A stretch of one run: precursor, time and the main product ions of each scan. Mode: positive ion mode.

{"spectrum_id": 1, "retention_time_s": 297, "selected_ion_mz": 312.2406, "ms2": [[70.025,90],[81.033,67],[95.050,66],[110.038,57],[112.078,67],[116.076,490],[120.050,150],[128.078,739],[129.080,105],[152.080,113],[170.091,119],[171.097,62],[181.111,62],[194.129,58],[196.148,124],[214.160,999],[215.162,72],[224.158,55],[259.112,55],[272.120,96],[294.225,128],[312.239,76]]}

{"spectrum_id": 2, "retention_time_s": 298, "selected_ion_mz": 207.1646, "ms2": [[94.029,41],[95.024,47],[98.026,43],[109.045,38],[110.038,70],[118.033,54],[121.045,537],[122.052,526],[123.060,99],[125.077,91],[148.082,34],[149.079,230],[150.087,131],[151.097,36],[154.048,36],[163.096,45],[164.105,277],[165.113,999],[166.118,65],[177.116,35],[192.139,130],[207.165,380]]}

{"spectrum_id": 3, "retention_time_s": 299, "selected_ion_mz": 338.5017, "ms2": [[70.026,239],[84.043,208],[104.960,77],[110.039,999],[111.040,74],[120.050,146],[129.073,205],[130.058,249],[147.085,285],[155.065,78],[167.092,109],[182.090,89],[184.085,73],[217.113,196],[226.107,109],[226.137,109],[244.147,476],[248.133,89],[249.120,77],[266.145,95],[274.961,89],[313.173,99]]}

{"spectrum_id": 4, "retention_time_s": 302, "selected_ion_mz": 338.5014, "ms2": [[70.026,196],[84.044,274],[110.039,999],[111.041,75],[120.049,121],[129.073,235],[130.056,129],[147.086,210],[155.065,74],[168.087,64],[175.079,60],[182.090,66],[203.089,75],[217.116,104],[226.135,70],[231.100,71],[240.113,75],[244.148,403],[245.111,65],[248.129,72],[266.144,122],[292.970,90]]}

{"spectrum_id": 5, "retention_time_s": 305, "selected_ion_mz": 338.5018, "ms2": [[70.026,336],[84.044,239],[110.039,999],[116.039,80],[120.049,308],[123.027,77],[129.073,295],[130.056,148],[147.086,294],[181.112,96],[217.111,117],[225.123,279],[226.134,98],[229.136,106],[240.112,77],[244.148,416],[248.131,81],[266.147,106],[274.138,84],[274.961,94],[292.974,99],[313.177,137]]}

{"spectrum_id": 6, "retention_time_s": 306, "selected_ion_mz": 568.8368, "ms2": [[70.024,85],[84.043,55],[86.062,65],[120.048,102],[129.073,152],[133.031,120],[136.046,60],[155.055,123],[183.127,84],[195.065,110],[198.102,60],[211.122,73],[213.063,62],[226.100,297],[230.094,999],[231.078,279],[339.193,212],[340.189,68],[441.246,76],[468.241,271],[469.251,95],[526.260,77]]}

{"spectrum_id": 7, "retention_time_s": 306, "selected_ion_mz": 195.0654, "ms2": [[69.005,24],[70.027,23],[81.008,16],[82.015,20],[83.024,68],[98.025,59],[108.025,13],[109.006,63],[110.038,332],[111.022,12],[111.043,11],[123.012,190],[124.081,32],[132.929,22],[135.058,14],[138.037,999],[139.040,54],[141.109,16],[153.038,17],[154.047,25],[169.108,14],[195.066,218]]}

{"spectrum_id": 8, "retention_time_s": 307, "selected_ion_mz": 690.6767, "ms2": [[120.050,177],[195.090,113],[212.119,119],[226.099,185],[229.136,115],[269.090,177],[278.135,109],[295.161,94],[296.147,88],[323.158,245],[331.150,288],[380.161,171],[395.220,97],[397.158,135],[428.207,999],[429.210,216],[485.232,113],[485.733,100],[673.342,109],[673.847,120],[682.354,108],[682.856,92]]}

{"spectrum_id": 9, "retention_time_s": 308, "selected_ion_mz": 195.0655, "ms2": [[69.005,28],[70.025,41],[72.042,23],[81.007,22],[83.025,51],[98.026,56],[108.023,25],[109.008,35],[110.039,293],[111.022,20],[123.012,214],[124.014,12],[124.081,34],[138.038,999],[139.040,44],[151.095,33],[153.040,14],[154.048,61],[169.105,13],[195.065,277]]}

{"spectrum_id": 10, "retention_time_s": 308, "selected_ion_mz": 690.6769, "ms2": [[120.050,210],[195.091,147],[212.120,109],[226.098,174],[229.136,108],[269.093,209],[323.158,315],[331.150,334],[332.153,106],[377.209,95],[380.161,100],[395.220,103],[397.155,121],[428.207,999],[429.212,377],[485.234,174],[526.266,107],[533.765,110],[623.806,115],[632.815,136],[673.342,340],[682.348,117]]}

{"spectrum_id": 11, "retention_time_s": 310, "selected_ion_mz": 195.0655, "ms2": [[69.005,16],[70.026,50],[81.007,11],[82.016,22],[83.023,107],[95.022,13],[97.004,13],[98.025,26],[108.035,12],[109.007,42],[109.039,15],[110.039,230],[123.012,148],[124.018,13],[124.081,22],[136.024,21],[138.037,999],[139.040,35],[153.039,15],[154.046,43],[169.108,15],[195.065,246]]}

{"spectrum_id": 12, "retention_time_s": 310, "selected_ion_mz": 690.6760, "ms2": [[120.050,246],[195.090,135],[216.077,120],[226.099,165],[235.098,171],[269.090,292],[278.134,187],[296.145,107],[323.160,237],[331.150,469],[367.222,124],[380.161,151],[395.222,158],[428.207,999],[429.207,263],[485.233,136],[526.266,134],[573.313,104],[632.814,112],[673.341,208],[682.352,163],[682.851,148]]}

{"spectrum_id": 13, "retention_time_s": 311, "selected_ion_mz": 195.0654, "ms2": [[69.003,16],[70.026,26],[72.042,19],[81.008,18],[83.024,80],[98.026,45],[109.006,41],[109.043,11],[110.039,284],[123.012,157],[124.082,26],[132.928,12],[138.037,999],[139.041,26],[141.111,18],[150.940,11],[154.048,58],[169.107,20],[195.065,270]]}

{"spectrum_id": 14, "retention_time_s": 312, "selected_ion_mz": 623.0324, "ms2": [[269.921,55],[287.935,47],[289.929,77],[291.923,41],[311.935,45],[329.946,49],[331.942,149],[333.938,43],[351.949,105],[353.945,53],[373.955,49],[393.962,227],[413.969,158],[415.966,136],[455.981,194],[457.978,66],[475.988,236],[477.985,343],[540.004,999],[541.007,96],[558.014,348],[623.032,763]]}

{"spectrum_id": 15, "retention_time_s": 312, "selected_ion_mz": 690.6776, "ms2": [[120.050,230],[195.090,183],[212.119,133],[217.065,106],[226.100,227],[229.138,109],[234.088,97],[269.091,199],[323.158,164],[331.149,393],[380.165,96],[380.664,115],[397.159,161],[428.207,999],[429.209,272],[485.236,145],[573.313,109],[623.809,96],[632.813,102],[673.344,198],[682.347,120],[682.852,134]]}

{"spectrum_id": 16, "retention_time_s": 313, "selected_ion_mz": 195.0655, "ms2": [[69.007,20],[70.026,40],[83.023,63],[97.006,17],[98.025,57],[108.036,18],[109.007,30],[110.038,302],[111.023,42],[123.012,172],[138.038,999],[139.039,44],[142.924,14],[150.943,26],[153.040,16],[154.048,53],[169.110,20],[195.066,295]]}

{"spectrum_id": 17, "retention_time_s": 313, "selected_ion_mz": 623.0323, "ms2": [[125.962,40],[269.921,42],[289.929,74],[290.913,43],[329.947,45],[331.943,125],[351.950,81],[353.946,52],[373.955,46],[393.962,223],[395.959,56],[413.969,147],[415.966,154],[455.982,189],[457.976,69],[475.989,203],[477.985,398],[478.984,41],[540.003,999],[541.003,102],[558.014,327],[623.031,818]]}

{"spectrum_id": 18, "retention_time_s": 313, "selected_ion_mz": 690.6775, "ms2": [[120.050,154],[195.090,119],[212.120,174],[217.065,91],[226.102,197],[229.135,125],[269.092,192],[278.135,99],[323.159,175],[331.149,318],[380.163,166],[395.221,111],[397.160,132],[428.207,999],[429.207,204],[485.235,116],[533.760,90],[673.345,189],[674.349,113],[682.351,122],[682.851,130],[687.404,116]]}

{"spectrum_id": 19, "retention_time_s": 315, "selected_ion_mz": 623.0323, "ms2": [[125.961,54],[269.921,52],[287.934,51],[289.929,79],[290.915,58],[291.925,49],[311.934,49],[331.943,135],[351.951,110],[353.944,53],[373.954,52],[393.963,254],[413.970,135],[415.965,140],[455.982,211],[457.979,69],[475.989,241],[477.985,414],[540.004,999],[541.005,96],[558.015,306],[623.031,743]]}

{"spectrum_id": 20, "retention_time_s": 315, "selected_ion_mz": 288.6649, "ms2": [[70.026,132],[71.030,27],[83.022,34],[84.044,33],[86.061,53],[93.009,27],[110.039,999],[111.041,59],[116.039,281],[129.073,25],[138.037,40],[155.067,23],[166.036,28],[174.994,24],[178.110,327],[183.126,36],[206.112,41],[223.136,505],[224.142,33],[251.133,152],[252.133,26],[286.293,39]]}

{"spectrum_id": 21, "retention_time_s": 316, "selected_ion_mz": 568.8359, "ms2": [[70.026,111],[86.026,64],[86.060,85],[102.022,53],[110.040,55],[129.073,148],[169.107,51],[197.106,73],[213.067,141],[215.117,55],[226.099,251],[229.136,77],[230.095,999],[231.081,342],[242.129,60],[243.122,101],[339.192,225],[340.197,53],[440.245,65],[468.236,322],[538.360,71],[553.344,70]]}

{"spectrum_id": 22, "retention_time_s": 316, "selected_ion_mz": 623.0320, "ms2": [[125.961,47],[269.922,70],[287.933,55],[289.929,75],[290.914,52],[329.946,45],[331.943,144],[333.938,53],[351.950,97],[353.946,54],[393.962,253],[395.960,66],[413.970,160],[415.965,158],[455.982,238],[457.979,76],[475.990,226],[477.985,405],[540.004,999],[541.005,98],[558.015,330],[623.031,791]]}

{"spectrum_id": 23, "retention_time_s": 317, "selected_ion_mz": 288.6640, "ms2": [[70.026,195],[71.029,29],[83.022,34],[86.059,70],[93.012,35],[95.025,38],[110.039,999],[111.040,83],[112.049,21],[116.039,376],[136.047,21],[138.036,65],[155.064,25],[166.036,27],[178.111,425],[179.114,71],[206.110,85],[223.135,555],[224.138,56],[251.134,225],[252.143,29],[286.295,56]]}

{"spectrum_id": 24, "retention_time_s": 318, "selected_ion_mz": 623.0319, "ms2": [[125.961,49],[269.921,55],[287.934,59],[289.929,83],[290.913,60],[291.926,52],[331.942,154],[333.939,53],[351.950,98],[353.946,47],[373.954,47],[393.962,273],[413.968,153],[415.966,137],[455.982,205],[457.978,77],[475.987,228],[477.984,381],[540.004,999],[541.007,98],[558.015,361],[623.032,847]]}

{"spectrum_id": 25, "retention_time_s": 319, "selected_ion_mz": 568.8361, "ms2": [[70.025,150],[116.039,63],[128.925,62],[129.075,133],[136.049,85],[172.954,66],[183.126,76],[195.064,60],[198.100,59],[213.070,96],[214.946,74],[226.098,270],[229.139,94],[230.094,999],[231.078,246],[301.137,55],[337.221,63],[339.190,149],[379.202,73],[468.238,307],[469.242,101],[553.331,57]]}

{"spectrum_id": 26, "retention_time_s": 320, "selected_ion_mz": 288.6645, "ms2": [[70.025,188],[86.060,97],[93.011,74],[95.025,47],[110.039,999],[111.040,77],[116.039,324],[123.023,31],[129.072,40],[138.038,32],[155.065,23],[167.064,24],[178.110,456],[179.115,31],[181.086,26],[206.106,47],[223.135,531],[224.137,44],[234.106,30],[251.133,219],[252.135,29],[286.298,33]]}

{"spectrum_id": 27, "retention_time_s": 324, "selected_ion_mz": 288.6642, "ms2": [[70.026,178],[71.031,19],[83.024,36],[86.060,61],[93.009,51],[95.026,40],[110.039,999],[111.042,28],[116.039,279],[117.043,24],[138.038,94],[155.068,26],[165.116,19],[174.990,71],[178.111,433],[179.113,47],[206.109,63],[223.136,460],[224.139,140],[251.133,202],[252.135,46],[286.293,20]]}

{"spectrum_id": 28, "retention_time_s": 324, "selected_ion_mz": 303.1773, "ms2": [[110.041,101],[303.177,999]]}

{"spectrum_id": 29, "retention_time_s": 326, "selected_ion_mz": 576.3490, "ms2": [[70.026,55],[110.039,584],[116.038,223],[138.037,59],[155.057,49],[178.110,215],[183.126,744],[184.130,129],[206.109,62],[207.107,51],[211.124,704],[223.136,999],[224.139,221],[229.132,113],[251.133,783],[252.136,112],[303.178,55],[326.196,271],[327.199,90],[461.280,90],[574.349,50],[576.343,92]]}

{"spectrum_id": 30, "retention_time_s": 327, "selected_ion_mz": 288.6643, "ms2": [[70.025,192],[84.046,40],[86.060,82],[93.009,22],[95.026,37],[110.039,999],[111.041,46],[116.039,306],[117.043,36],[122.041,26],[138.038,67],[167.126,22],[169.087,20],[178.110,381],[179.115,59],[206.107,40],[207.117,19],[223.136,672],[224.139,40],[234.106,19],[251.132,257],[252.138,33]]}

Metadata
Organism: Paenibacillus
Instrument: impact HD
Study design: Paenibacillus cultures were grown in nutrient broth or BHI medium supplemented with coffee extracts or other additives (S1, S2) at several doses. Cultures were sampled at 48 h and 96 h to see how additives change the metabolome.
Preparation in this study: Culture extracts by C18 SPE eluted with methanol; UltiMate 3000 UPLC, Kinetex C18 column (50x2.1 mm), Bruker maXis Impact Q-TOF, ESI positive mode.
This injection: time: 48 h; material: bacterial culture extract; medium: BHI
Title: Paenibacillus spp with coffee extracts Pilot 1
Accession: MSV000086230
